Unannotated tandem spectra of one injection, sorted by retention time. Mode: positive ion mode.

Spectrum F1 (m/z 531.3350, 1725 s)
377.3993 / 3; 401.3130 / 4; 419.3767 / 3; 441.3604 / 4; 446.4164 / 12; 457.4136 / 2; 471.4711 / 2; 473.4532 / 3; 475.3361 / 100; 476.6646 / 2;
499.4244 / 2; 512.5511 / 4; 513.5118 / 20; 514.4050 / 3

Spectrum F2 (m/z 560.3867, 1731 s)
448.5374 / 22; 472.2246 / 7; 473.3662 / 47; 486.4182 / 7; 497.3928 / 10; 500.5544 / 16; 502.4900 / 17; 503.4197 / 9; 514.5961 / 8; 525.4098 / 19;
541.5969 / 23; 542.5291 / 100; 543.4339 / 51; 551.6802 / 11

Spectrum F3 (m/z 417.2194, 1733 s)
305.1982 / 4; 319.1759 / 6; 358.4288 / 2; 361.1895 / 100; 362.0516 / 2; 363.2020 / 13; 375.2130 / 9; 398.3722 / 2; 399.3719 / 8; 400.4099 / 2

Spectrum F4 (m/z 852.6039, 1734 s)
199.0878 / 52; 227.1309 / 100; 243.1711 / 2; 271.2480 / 2; 331.1407 / 2; 359.3163 / 2; 459.3392 / 5; 487.3676 / 5; 503.3932 / 3; 531.4492 / 3;
765.5760 / 3; 834.0385 / 2; 834.9834 / 8; 835.6631 / 37

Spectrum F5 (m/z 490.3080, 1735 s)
351.3813 / 4; 378.4019 / 7; 402.1122 / 3; 416.4362 / 7; 430.1970 / 5; 431.4289 / 6; 433.5182 / 5; 434.3707 / 11; 454.3247 / 3; 455.3694 / 13;
458.4490 / 5; 471.4417 / 8; 472.4228 / 100; 473.4405 / 42

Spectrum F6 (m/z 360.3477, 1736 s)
105.0335 / 2; 109.1008 / 2; 123.1169 / 2; 187.1124 / 2; 189.1269 / 2; 191.1063 / 100; 192.1097 / 35; 204.1378 / 9; 268.2991 / 4; 297.3357 / 3;
303.0783 / 4; 304.0812 / 13; 316.2623 / 11; 342.2785 / 34

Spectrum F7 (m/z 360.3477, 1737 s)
83.1185 / 4; 97.1326 / 9; 99.0751 / 6; 113.1402 / 4; 115.0966 / 70; 191.2343 / 15; 192.1467 / 5; 263.0953 / 15; 304.2341 / 9; 305.1525 / 100;
307.1963 / 16; 319.2675 / 9; 342.3906 / 30; 343.3012 / 21

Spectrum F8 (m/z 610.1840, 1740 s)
149.0449 / 16; 221.0841 / 25; 239.0947 / 15; 281.0511 / 12; 285.0096 / 28; 299.0617 / 23; 306.1813 / 21; 307.1890 / 27; 355.0698 / 100; 400.9848 / 11;
415.0363 / 10; 418.9955 / 7; 526.3629 / 24; 592.4097 / 12

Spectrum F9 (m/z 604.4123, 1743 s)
132.1050 / 58; 227.1744 / 100; 228.1551 / 30; 265.3179 / 7; 492.5309 / 14; 530.5634 / 6; 544.4338 / 10; 545.4257 / 7; 546.5602 / 19; 572.6940 / 8;
585.6542 / 11; 586.5379 / 56; 587.5339 / 36; 595.5488 / 6

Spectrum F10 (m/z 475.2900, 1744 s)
363.3662 / 1; 416.4624 / 1; 417.3758 / 16; 418.3194 / 97; 419.2909 / 100; 419.9150 / 5; 457.5158 / 8; 458.4066 / 42

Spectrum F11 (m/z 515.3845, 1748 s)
389.3957 / 7; 403.3805 / 10; 427.4243 / 6; 441.3495 / 8; 455.4702 / 14; 457.3805 / 13; 459.3644 / 91; 469.4856 / 14; 471.4819 / 7; 473.4546 / 19;
479.5700 / 9; 487.5674 / 6; 497.5251 / 100; 498.5529 / 24

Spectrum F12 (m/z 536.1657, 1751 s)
147.0657 / 3; 149.0447 / 63; 167.0552 / 20; 221.0838 / 11; 223.0632 / 8; 225.0426 / 9; 239.0944 / 7; 281.0508 / 56; 299.0614 / 100; 326.9653 / 8;
341.0172 / 6; 344.9759 / 34; 359.0281 / 13; 415.0359 / 15

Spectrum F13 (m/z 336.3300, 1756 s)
152.1764 / 12; 166.1344 / 10; 178.1321 / 11; 180.2040 / 19; 192.2486 / 16; 194.1224 / 11; 206.1924 / 26; 208.2040 / 11; 220.1975 / 20; 234.1916 / 16;
248.2748 / 17; 262.2928 / 12; 318.3070 / 100; 319.3354 / 23

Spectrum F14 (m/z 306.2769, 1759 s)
151.0982 / 10; 166.1958 / 28; 179.1514 / 12; 218.2495 / 10; 220.2636 / 8; 232.2204 / 9; 246.2192 / 13; 248.0697 / 16; 252.0869 / 16; 263.1082 / 23;
288.2443 / 100; 289.2085 / 25; 297.3243 / 8; 303.2380 / 8

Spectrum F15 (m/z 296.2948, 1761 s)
83.1140 / 7; 95.1332 / 3; 97.1288 / 19; 111.1280 / 14; 125.0575 / 8; 170.2011 / 3; 184.1604 / 4; 198.1563 / 3; 212.1843 / 7; 226.2683 / 5;
254.2915 / 5; 278.3015 / 14; 279.2220 / 3; 296.2915 / 100

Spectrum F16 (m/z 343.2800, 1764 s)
135.0805 / 4; 149.0594 / 8; 175.1114 / 4; 217.1210 / 5; 217.1571 / 3; 255.1190 / 6; 269.3031 / 6; 282.3139 / 5; 283.3184 / 57; 287.1998 / 7;
299.3147 / 7; 301.3291 / 12; 325.2534 / 6; 325.3288 / 100

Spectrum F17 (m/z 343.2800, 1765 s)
101.0672 / 3; 113.0022 / 3; 118.9953 / 19; 135.1418 / 2; 203.1767 / 2; 231.1744 / 44; 259.2966 / 4; 287.2393 / 8; 299.2599 / 5; 300.2114 / 2;
301.1992 / 4; 307.2826 / 2; 325.3565 / 100; 326.2443 / 7

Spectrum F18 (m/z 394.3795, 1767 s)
109.0816 / 51; 111.1308 / 30; 123.0828 / 47; 125.1318 / 28; 137.0922 / 34; 151.1034 / 66; 165.1542 / 48; 179.1397 / 33; 191.1618 / 30; 193.1508 / 55;
233.2209 / 34; 235.2040 / 25; 359.3899 / 73; 377.3857 / 100

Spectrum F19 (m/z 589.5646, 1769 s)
306.3824 / 60; 311.3877 / 18; 458.5395 / 10; 489.5714 / 7; 501.4003 / 10; 529.4828 / 24; 531.4418 / 25; 532.6865 / 8; 545.4642 / 7; 553.5506 / 8;
554.5323 / 7; 557.4928 / 10; 571.4534 / 100; 572.5276 / 24

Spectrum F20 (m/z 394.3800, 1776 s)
123.1310 / 5; 151.1715 / 7; 152.1995 / 7; 154.1436 / 3; 191.2133 / 4; 268.3270 / 3; 282.3062 / 5; 335.2501 / 6; 337.3559 / 5; 352.3641 / 6;
358.3973 / 10; 359.3527 / 4; 376.3762 / 100; 377.3417 / 39

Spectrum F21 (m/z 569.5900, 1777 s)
284.3313 / 56; 285.3256 / 100; 286.3384 / 58; 493.5300 / 2; 506.5833 / 2; 509.4612 / 4; 511.5363 / 4; 513.4470 / 2; 534.5063 / 2; 537.4243 / 3;
551.4886 / 13; 552.5292 / 7; 553.5128 / 2; 560.7404 / 3

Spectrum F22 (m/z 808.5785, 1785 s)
95.0856 / 1; 99.0440 / 2; 111.0440 / 2; 171.1377 / 2; 184.0731 / 11; 199.1688 / 100; 227.2002 / 100; 255.2315 / 2

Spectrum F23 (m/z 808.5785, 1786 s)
171.1367 / 2; 184.0404 / 3; 199.0811 / 67; 227.1227 / 100; 227.9091 / 2; 255.2320 / 4; 425.3045 / 2; 459.4480 / 5; 487.4733 / 7; 531.5189 / 3;
623.6035 / 3; 749.6969 / 6; 790.6188 / 12; 791.6340 / 58

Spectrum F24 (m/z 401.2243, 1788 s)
149.0597 / 1; 289.0977 / 1; 311.2944 / 3; 312.2977 / 1; 345.1609 / 23; 383.3296 / 1; 401.2232 / 100

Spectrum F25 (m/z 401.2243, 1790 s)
271.1481 / 3; 275.2142 / 4; 311.3304 / 13; 327.2423 / 3; 341.2897 / 3; 343.3527 / 3; 344.3801 / 5; 345.1995 / 100; 346.1384 / 7; 355.3774 / 4;
365.3527 / 6; 382.4048 / 13; 383.3604 / 34; 384.4168 / 6

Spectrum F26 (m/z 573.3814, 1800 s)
309.2557 / 10; 461.5251 / 31; 499.4765 / 14; 513.4060 / 25; 514.5674 / 9; 515.4760 / 20; 516.6171 / 9; 517.3687 / 14; 537.6530 / 18; 541.4048 / 16;
554.5946 / 30; 555.5018 / 100; 556.4827 / 23; 564.1913 / 11

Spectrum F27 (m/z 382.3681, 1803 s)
123.1444 / 3; 151.0547 / 5; 152.1521 / 4; 228.2202 / 12; 266.3229 / 3; 280.2481 / 4; 296.3717 / 3; 298.2945 / 4; 308.3635 / 6; 326.3888 / 14;
350.4001 / 21; 355.3564 / 15; 364.3837 / 100; 365.3938 / 28

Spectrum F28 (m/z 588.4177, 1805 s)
132.0548 / 70; 400.2780 / 6; 403.2314 / 6; 433.4106 / 8; 472.5114 / 6; 528.4008 / 19; 530.5385 / 18; 532.1814 / 8; 543.5367 / 7; 544.5081 / 10;
552.5014 / 11; 553.5037 / 15; 570.4860 / 100; 571.4737 / 30

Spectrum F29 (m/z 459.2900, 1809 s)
95.0858 / 2; 109.1016 / 2; 121.1013 / 2; 123.1165 / 4; 149.0597 / 4; 163.1467 / 1; 187.1399 / 1; 347.1425 / 7; 385.1953 / 2; 401.2286 / 2;
402.2267 / 31; 403.2321 / 100; 441.2554 / 15; 441.3534 / 2

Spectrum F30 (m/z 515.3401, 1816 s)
347.1403 / 5; 385.1927 / 3; 403.2030 / 23; 441.2548 / 33; 459.2652 / 100; 497.3167 / 3

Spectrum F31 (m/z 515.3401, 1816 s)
441.3017 / 19; 459.3527 / 100; 496.6646 / 2; 497.4741 / 15; 498.4271 / 2

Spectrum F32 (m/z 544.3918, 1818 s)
227.1761 / 10; 431.4870 / 12; 457.4496 / 46; 468.4676 / 12; 484.5649 / 19; 486.5480 / 9; 487.4603 / 15; 488.4473 / 38; 508.3757 / 8; 509.4851 / 24;
525.6904 / 27; 526.6197 / 100; 527.4118 / 45; 535.8061 / 9

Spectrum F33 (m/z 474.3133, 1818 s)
95.0857 / 3; 109.1012 / 4; 149.1320 / 2; 151.1480 / 3; 195.1377 / 24; 250.0618 / 3; 305.0937 / 2; 306.1249 / 31; 325.3097 / 49; 361.1564 / 4;
362.1877 / 100; 417.2537 / 4; 418.2143 / 5; 418.2550 / 10

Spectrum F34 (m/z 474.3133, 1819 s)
325.3241 / 23; 331.1769 / 2; 362.2309 / 8; 417.3091 / 8; 418.2740 / 100; 418.9446 / 4; 455.5469 / 3; 457.3720 / 75

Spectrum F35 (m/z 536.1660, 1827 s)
147.0655 / 3; 149.0446 / 60; 167.0551 / 18; 221.0837 / 11; 223.0631 / 8; 225.0422 / 8; 239.0944 / 6; 281.0508 / 58; 299.0613 / 100; 326.9649 / 7;
341.0172 / 6; 344.9757 / 31; 359.0279 / 15; 415.0359 / 20

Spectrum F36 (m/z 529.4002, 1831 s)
385.3968 / 7; 427.1848 / 7; 450.7974 / 7; 453.3210 / 7; 457.4431 / 8; 469.3642 / 9; 471.3355 / 13; 473.3263 / 31; 485.4869 / 7; 493.3794 / 7;
497.5502 / 19; 511.4568 / 100; 512.3842 / 31; 520.6393 / 11

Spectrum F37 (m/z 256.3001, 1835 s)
111.1352 / 6; 181.1183 / 8; 195.2066 / 11; 196.2482 / 21; 197.2397 / 6; 198.2520 / 7; 199.1641 / 7; 213.2076 / 6; 214.1530 / 18; 216.0041 / 6;
220.1416 / 21; 221.2639 / 10; 238.2217 / 100; 239.1566 / 68

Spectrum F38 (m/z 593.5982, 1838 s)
284.3290 / 100; 463.4135 / 6; 477.7241 / 7; 480.6783 / 9; 481.4354 / 36; 510.5705 / 11; 519.4594 / 7; 533.4043 / 28; 535.5423 / 18; 537.2618 / 12;
561.5396 / 10; 575.5083 / 65; 576.5732 / 25; 585.2933 / 39

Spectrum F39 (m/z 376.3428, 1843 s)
223.0697 / 5; 250.2730 / 15; 292.2175 / 5; 293.2742 / 10; 313.3587 / 7; 316.3427 / 9; 320.2413 / 5; 321.3101 / 6; 330.3770 / 7; 334.4079 / 9;
341.3042 / 22; 358.3397 / 81; 359.2678 / 100; 360.0614 / 7

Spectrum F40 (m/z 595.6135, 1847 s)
298.3428 / 100; 299.2233 / 2; 463.5346 / 1; 507.5313 / 2; 511.4742 / 3; 519.6030 / 1; 521.3846 / 2; 535.5215 / 3; 537.4158 / 3; 539.4768 / 4;
549.5386 / 1; 563.6335 / 2; 577.5345 / 14; 578.4968 / 4

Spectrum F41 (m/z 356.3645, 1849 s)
97.1013 / 4; 100.0755 / 11; 234.1556 / 5; 268.2996 / 5; 282.3166 / 8; 285.0092 / 4; 286.0091 / 11; 295.2992 / 100; 296.3305 / 16; 300.1673 / 11;
310.3105 / 8; 310.3457 / 14; 326.3395 / 4; 338.3413 / 83

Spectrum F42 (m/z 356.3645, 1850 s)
234.2088 / 1; 267.3098 / 1; 268.2704 / 2; 269.2348 / 1; 295.3452 / 44; 296.3378 / 4; 297.2953 / 1; 299.2798 / 2; 300.2025 / 4; 310.3541 / 16;
314.3387 / 1; 321.3628 / 2; 338.4112 / 100; 339.2492 / 9

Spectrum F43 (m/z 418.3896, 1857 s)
95.0722 / 4; 99.0870 / 4; 109.0830 / 3; 113.0750 / 24; 131.0432 / 100; 131.9868 / 6; 358.4272 / 3; 360.3611 / 6; 362.2886 / 5; 374.4081 / 3;
383.3841 / 4; 399.7980 / 3; 400.4120 / 32; 401.3073 / 25

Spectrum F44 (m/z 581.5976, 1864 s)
283.2271 / 2; 284.3240 / 23; 298.3305 / 100; 299.1729 / 2; 451.4429 / 2; 493.3911 / 2; 507.3879 / 5; 521.4462 / 6; 523.5005 / 5; 525.2840 / 14;
526.3239 / 3; 549.4736 / 2; 563.4774 / 24; 564.5145 / 11

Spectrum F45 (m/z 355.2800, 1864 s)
95.0855 / 3; 109.1013 / 3; 149.0595 / 8; 177.0909 / 8; 233.1535 / 61; 285.0094 / 21; 296.3304 / 3; 299.1641 / 100; 312.3262 / 5; 313.3298 / 3;
324.3265 / 3; 336.3270 / 6; 337.3285 / 5

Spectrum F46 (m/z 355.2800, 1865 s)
113.0475 / 11; 130.9687 / 34; 233.1381 / 36; 243.0686 / 100; 267.0597 / 12; 281.2947 / 7; 295.2892 / 11; 296.3496 / 8; 299.1829 / 97; 312.3521 / 8;
313.2747 / 6; 336.4024 / 17; 337.2871 / 51; 338.3159 / 9

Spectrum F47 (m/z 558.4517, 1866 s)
379.3206 / 11; 427.4936 / 9; 495.2686 / 7; 497.6580 / 8; 498.4163 / 18; 500.5084 / 19; 501.6993 / 8; 522.4200 / 10; 523.3355 / 62; 526.5809 / 8;
539.5967 / 14; 540.5179 / 85; 541.5193 / 100; 549.8581 / 7

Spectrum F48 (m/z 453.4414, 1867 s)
187.0153 / 15; 233.2262 / 14; 327.2058 / 13; 340.3415 / 30; 341.3534 / 19; 393.3529 / 12; 395.3551 / 11; 397.3298 / 10; 406.4707 / 100; 407.4236 / 10;
417.3479 / 18; 421.4376 / 8; 435.4207 / 80; 436.4078 / 23

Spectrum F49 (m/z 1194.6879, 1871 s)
618.5437 / 18; 754.4708 / 16; 861.8430 / 14; 904.0668 / 21; 910.5474 / 62; 954.0376 / 20; 964.9078 / 17; 1023.7511 / 23; 1037.1560 / 23; 1107.5557 / 17;
1135.2413 / 20; 1136.9324 / 31; 1138.9062 / 24; 1176.7830 / 100

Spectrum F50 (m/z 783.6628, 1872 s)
146.9815 / 19; 184.0731 / 100; 185.0768 / 11; 207.9982 / 3; 411.1673 / 3; 424.1547 / 4; 425.1545 / 3; 427.1684 / 3; 468.1747 / 4; 578.5226 / 8;
600.5033 / 11; 691.4080 / 4; 717.4329 / 4; 724.4996 / 4

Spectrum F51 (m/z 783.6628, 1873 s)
184.0773 / 20; 499.3228 / 14; 600.5790 / 13; 691.5403 / 12; 695.6208 / 9; 717.6472 / 21; 723.6450 / 28; 724.6230 / 100; 725.5931 / 24; 735.6129 / 19;
747.5300 / 49; 748.5481 / 11; 765.5883 / 75; 766.6313 / 24

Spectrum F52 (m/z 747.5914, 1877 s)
184.0258 / 20; 406.4476 / 17; 407.3541 / 100; 408.4368 / 19; 463.3178 / 21; 481.4146 / 29; 606.7684 / 10; 629.7526 / 12; 649.6952 / 23; 689.6625 / 9;
711.5997 / 16; 729.5802 / 43; 730.6791 / 13

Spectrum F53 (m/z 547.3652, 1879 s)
95.0854 / 48; 109.1010 / 74; 111.1167 / 76; 118.9625 / 34; 123.1165 / 100; 151.0734 / 45; 211.0967 / 37; 233.1510 / 53; 257.1649 / 37; 292.2330 / 37;
464.9616 / 37; 488.2819 / 53; 511.4359 / 41; 547.3589 / 43

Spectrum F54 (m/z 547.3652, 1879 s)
459.4514 / 5; 473.4547 / 5; 487.5867 / 14; 488.4554 / 5; 489.4746 / 14; 501.4748 / 5; 503.4577 / 6; 511.4627 / 13; 514.6169 / 7; 515.5452 / 22;
528.5125 / 25; 529.4951 / 100; 530.4429 / 34; 538.4285 / 5

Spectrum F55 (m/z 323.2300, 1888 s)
95.0856 / 1; 97.1013 / 1; 109.1012 / 1; 123.1170 / 1; 323.2258 / 100

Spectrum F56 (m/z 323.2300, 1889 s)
123.0889 / 7; 137.0592 / 7; 165.1679 / 6; 179.1659 / 8; 211.2346 / 6; 221.2033 / 6; 249.2851 / 6; 263.2827 / 9; 265.2694 / 10; 267.2188 / 6;
277.3410 / 15; 287.2390 / 11; 305.2576 / 100; 306.2910 / 13

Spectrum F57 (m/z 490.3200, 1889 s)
223.9782 / 7; 234.1559 / 3; 252.1664 / 3; 253.1684 / 2; 321.1251 / 5; 322.1280 / 7; 323.2252 / 2; 377.1873 / 35; 378.1903 / 100; 433.2499 / 9;
434.2531 / 63; 472.4181 / 3; 488.2239 / 4; 490.3129 / 17

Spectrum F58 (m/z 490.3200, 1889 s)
377.2969 / 3; 378.2846 / 8; 432.7658 / 2; 433.4188 / 22; 434.3663 / 100; 472.4855 / 6; 473.4520 / 23

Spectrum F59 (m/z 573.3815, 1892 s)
440.4518 / 10; 441.5059 / 10; 485.5302 / 8; 513.5099 / 10; 514.8206 / 14; 515.5357 / 16; 517.4976 / 12; 529.7512 / 12; 537.4182 / 13; 538.4181 / 9;
541.5378 / 10; 554.6804 / 33; 555.5564 / 100; 556.4680 / 17

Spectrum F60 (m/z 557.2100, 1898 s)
183.1476 / 7; 340.0198 / 8; 425.4529 / 1; 497.4213 / 2; 498.4181 / 2; 499.4887 / 3; 500.5311 / 1; 501.4628 / 3; 511.5893 / 1; 521.4667 / 2;
525.4781 / 2; 538.5469 / 11; 540.0703 / 100; 540.7640 / 4

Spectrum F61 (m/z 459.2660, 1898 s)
132.0066 / 4; 134.0020 / 10; 134.9860 / 3; 156.0065 / 2; 158.0019 / 7; 173.0330 / 17; 174.0385 / 3; 175.0284 / 54; 193.0389 / 3; 291.0779 / 8;
347.1406 / 47; 401.2465 / 4; 403.2032 / 100; 459.2628 / 8

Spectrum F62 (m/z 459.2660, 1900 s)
173.0238 / 1; 174.9981 / 5; 328.3971 / 1; 347.2780 / 1; 399.4064 / 1; 400.3805 / 2; 401.3346 / 4; 403.2636 / 100; 404.1986 / 3; 441.4026 / 7;
442.3837 / 3

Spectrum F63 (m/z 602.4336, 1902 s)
489.5218 / 7; 490.4372 / 9; 514.4303 / 8; 515.4284 / 50; 542.5404 / 18; 544.3663 / 18; 545.3331 / 9; 546.4020 / 23; 566.5989 / 10; 567.5286 / 9;
570.5568 / 11; 583.5125 / 20; 584.5153 / 100; 585.4581 / 53

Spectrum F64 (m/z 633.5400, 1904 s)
364.3488 / 2; 365.3152 / 5; 366.3159 / 2; 391.3915 / 3; 476.5326 / 5; 477.4850 / 15; 478.5504 / 16; 503.5298 / 3; 504.4546 / 3; 519.5295 / 15;
520.4866 / 83; 521.4844 / 100; 522.1191 / 5; 615.5740 / 8

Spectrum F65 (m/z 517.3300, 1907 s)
109.1012 / 2; 227.2003 / 21; 310.2819 / 3; 347.1404 / 1; 348.1438 / 6; 349.1464 / 6; 403.2025 / 9; 404.2067 / 52; 405.2093 / 96; 443.2624 / 2;
459.2640 / 2; 460.2691 / 26; 461.2725 / 100; 517.3358 / 32

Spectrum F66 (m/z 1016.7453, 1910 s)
227.1906 / 100; 228.2360 / 2; 255.2824 / 3; 271.2585 / 7; 315.3240 / 3; 359.2869 / 9; 403.4305 / 2; 732.4576 / 2; 773.5507 / 2; 998.7124 / 3;
999.8600 / 16

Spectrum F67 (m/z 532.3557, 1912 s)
420.3287 / 10; 469.4012 / 7; 472.4061 / 21; 473.3114 / 14; 474.4581 / 26; 475.3397 / 16; 476.3016 / 89; 496.4055 / 10; 497.3498 / 13; 500.5086 / 10;
504.5462 / 7; 513.5261 / 15; 514.4589 / 100; 515.4478 / 57

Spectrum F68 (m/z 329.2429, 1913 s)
135.0889 / 8; 217.2098 / 11; 219.1677 / 18; 251.0760 / 20; 253.0275 / 48; 255.2159 / 18; 268.3006 / 9; 269.1717 / 10; 271.2557 / 10; 273.3013 / 19;
283.2097 / 12; 299.3640 / 63; 311.2493 / 100; 312.3736 / 91

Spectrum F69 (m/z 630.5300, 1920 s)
363.2956 / 3; 364.2941 / 3; 390.3213 / 1; 475.4290 / 7; 476.4917 / 18; 501.5398 / 1; 502.5681 / 2; 518.4812 / 100; 519.4724 / 42; 520.3336 / 2;
558.6445 / 2; 575.6140 / 1; 612.5772 / 1; 615.6458 / 2

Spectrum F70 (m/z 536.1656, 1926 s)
104.1070 / 8; 149.0447 / 61; 167.0552 / 19; 221.0839 / 11; 223.0631 / 8; 225.0425 / 8; 239.0943 / 6; 281.0509 / 57; 299.0615 / 100; 326.9653 / 7;
341.0175 / 7; 344.9758 / 30; 359.0282 / 14; 415.0359 / 20

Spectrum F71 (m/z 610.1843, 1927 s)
149.0447 / 16; 167.0553 / 5; 221.0840 / 24; 225.0426 / 3; 239.0945 / 17; 266.9989 / 3; 281.0509 / 12; 285.0094 / 28; 299.0615 / 22; 344.9762 / 5;
355.0695 / 100; 400.9845 / 10; 415.0359 / 10; 418.9951 / 8

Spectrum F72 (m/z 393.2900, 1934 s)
113.0941 / 19; 114.1530 / 14; 149.0157 / 41; 150.0060 / 35; 150.9905 / 32; 263.2580 / 13; 279.2981 / 14; 280.1725 / 45; 281.1638 / 61; 335.3819 / 66;
351.3792 / 12; 374.3682 / 10; 375.4138 / 100; 376.3134 / 21

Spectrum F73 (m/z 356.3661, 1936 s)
90.1120 / 3; 243.2799 / 5; 282.2682 / 8; 284.2841 / 4; 295.3022 / 27; 296.2868 / 8; 298.2950 / 7; 300.3194 / 4; 311.3738 / 19; 321.3608 / 3;
328.3997 / 3; 338.3392 / 100; 339.3718 / 38; 356.3697 / 49

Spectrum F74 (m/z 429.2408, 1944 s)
208.9101 / 12; 298.3506 / 6; 303.2872 / 5; 317.2067 / 4; 318.9348 / 64; 341.0468 / 100; 345.3355 / 8; 359.1690 / 5; 369.2900 / 8; 371.3021 / 7;
373.3567 / 10; 410.4555 / 27; 411.3784 / 50; 412.2632 / 7

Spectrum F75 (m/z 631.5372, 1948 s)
364.3221 / 5; 365.3267 / 3; 390.4300 / 2; 391.3332 / 2; 476.4880 / 14; 477.5002 / 21; 502.5200 / 3; 503.5368 / 4; 518.5485 / 3; 519.5266 / 84;
520.4995 / 100; 521.3920 / 2; 576.5782 / 1; 614.5284 / 2

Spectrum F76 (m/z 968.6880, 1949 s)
227.1734 / 100; 227.7896 / 5; 271.1795 / 2; 359.2195 / 3; 381.3642 / 1; 487.3635 / 5; 531.4780 / 4; 575.4077 / 1; 593.6436 / 1; 594.2788 / 17;
612.3275 / 2; 725.5657 / 1; 769.5999 / 1; 951.6989 / 20

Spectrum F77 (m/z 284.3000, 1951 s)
165.1580 / 6; 214.2671 / 6; 223.0266 / 9; 224.1891 / 34; 225.0455 / 7; 228.1755 / 11; 238.1641 / 9; 240.2310 / 10; 242.1292 / 19; 248.2427 / 11;
249.2732 / 8; 256.2625 / 11; 266.2170 / 100; 267.2537 / 44

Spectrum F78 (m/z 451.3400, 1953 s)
123.1014 / 5; 169.1551 / 5; 329.3638 / 4; 351.4054 / 5; 391.3159 / 12; 392.3007 / 14; 393.4559 / 8; 395.3246 / 4; 410.3034 / 4; 415.5019 / 11;
419.4493 / 12; 432.7028 / 8; 433.4205 / 100; 434.3652 / 8

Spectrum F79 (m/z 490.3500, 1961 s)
151.1664 / 2; 273.1541 / 18; 305.2244 / 1; 329.2030 / 7; 347.1866 / 2; 416.4527 / 2; 431.4279 / 2; 433.4534 / 4; 434.3351 / 10; 454.7422 / 2;
455.4532 / 11; 458.4863 / 1; 472.3864 / 27; 473.3936 / 100

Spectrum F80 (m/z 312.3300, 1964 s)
97.1012 / 1; 312.3259 / 100

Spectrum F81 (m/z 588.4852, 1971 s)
90.8853 / 5; 128.8490 / 7; 140.9653 / 7; 301.2069 / 6; 352.6814 / 6; 464.7830 / 7; 515.1893 / 6; 529.3281 / 13; 530.4298 / 100

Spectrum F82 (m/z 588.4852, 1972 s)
457.5345 / 6; 483.4508 / 7; 500.1686 / 6; 511.9746 / 8; 528.5085 / 16; 529.5156 / 8; 530.5381 / 50; 543.5002 / 15; 552.5942 / 14; 553.4755 / 19;
556.5745 / 11; 560.7057 / 6; 570.5207 / 100; 571.5696 / 30

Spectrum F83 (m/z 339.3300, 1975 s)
199.2387 / 8; 211.2181 / 4; 213.1983 / 9; 227.2574 / 8; 265.2760 / 4; 269.2514 / 11; 279.2156 / 5; 283.2906 / 21; 293.3385 / 6; 303.3112 / 23;
307.3661 / 8; 311.3299 / 7; 321.3332 / 100; 322.3934 / 7

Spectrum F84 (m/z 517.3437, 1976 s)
387.2751 / 3; 405.2138 / 7; 443.3224 / 12; 457.4032 / 1; 459.3589 / 2; 461.3084 / 100; 462.1968 / 2; 471.5239 / 1; 473.4235 / 1; 474.3862 / 7;
481.4008 / 1; 485.4318 / 1; 499.4145 / 20; 500.4114 / 3

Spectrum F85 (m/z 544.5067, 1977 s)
140.1625 / 4; 293.2814 / 3; 405.4507 / 43; 413.3898 / 5; 431.4588 / 12; 432.4571 / 100; 433.4352 / 9; 487.5179 / 5; 488.3800 / 18; 489.3721 / 2;
508.7915 / 4; 509.5642 / 3; 526.5189 / 17; 527.4432 / 9

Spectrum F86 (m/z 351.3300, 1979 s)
151.1349 / 7; 165.1728 / 8; 207.1311 / 13; 225.2578 / 7; 239.1789 / 9; 249.2994 / 10; 253.2178 / 7; 267.2626 / 13; 281.2726 / 9; 295.2568 / 9;
305.3497 / 15; 315.3257 / 12; 321.3409 / 37; 333.3426 / 100

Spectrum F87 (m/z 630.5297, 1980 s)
363.3541 / 2; 475.5231 / 8; 476.5094 / 11; 501.5756 / 2; 517.8016 / 2; 518.5202 / 100; 519.5199 / 2; 558.6091 / 2; 615.5810 / 2

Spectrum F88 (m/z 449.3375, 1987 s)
123.1267 / 4; 165.2134 / 3; 359.3960 / 3; 375.3260 / 9; 376.3679 / 4; 389.3052 / 26; 391.3932 / 8; 393.3718 / 9; 405.4560 / 4; 417.3846 / 10;
421.4045 / 3; 431.4372 / 100; 432.4102 / 8; 433.2573 / 4

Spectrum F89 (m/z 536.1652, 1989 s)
104.1069 / 8; 149.0446 / 48; 167.0552 / 15; 221.0838 / 10; 223.0631 / 9; 225.0428 / 4; 239.0943 / 7; 281.0508 / 56; 299.0613 / 100; 326.9649 / 4;
341.0171 / 8; 344.9757 / 21; 359.0280 / 15; 415.0358 / 45

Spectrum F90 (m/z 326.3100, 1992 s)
88.0801 / 2; 97.1111 / 4; 123.1523 / 2; 137.1819 / 2; 165.1961 / 1; 228.2647 / 4; 267.3157 / 100; 268.3300 / 56; 269.1895 / 3; 280.3324 / 1;
282.3157 / 2; 294.3577 / 9; 308.3649 / 12; 309.3077 / 1

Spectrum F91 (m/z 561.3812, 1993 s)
473.5669 / 6; 485.5332 / 5; 487.5305 / 7; 501.4064 / 45; 502.5793 / 11; 503.5529 / 30; 505.4218 / 14; 515.6084 / 11; 517.7426 / 6; 525.5142 / 13;
529.6555 / 21; 542.7087 / 18; 543.5980 / 100; 544.5613 / 14

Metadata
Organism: Homo sapiens
Acquired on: LTQ Orbitrap Velos
Run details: treatment: mock infection (control); time: 24 h; method: lipidomics LC-MS/MS, HSST3 column, positive mode; material: primary lung fibroblasts
Study: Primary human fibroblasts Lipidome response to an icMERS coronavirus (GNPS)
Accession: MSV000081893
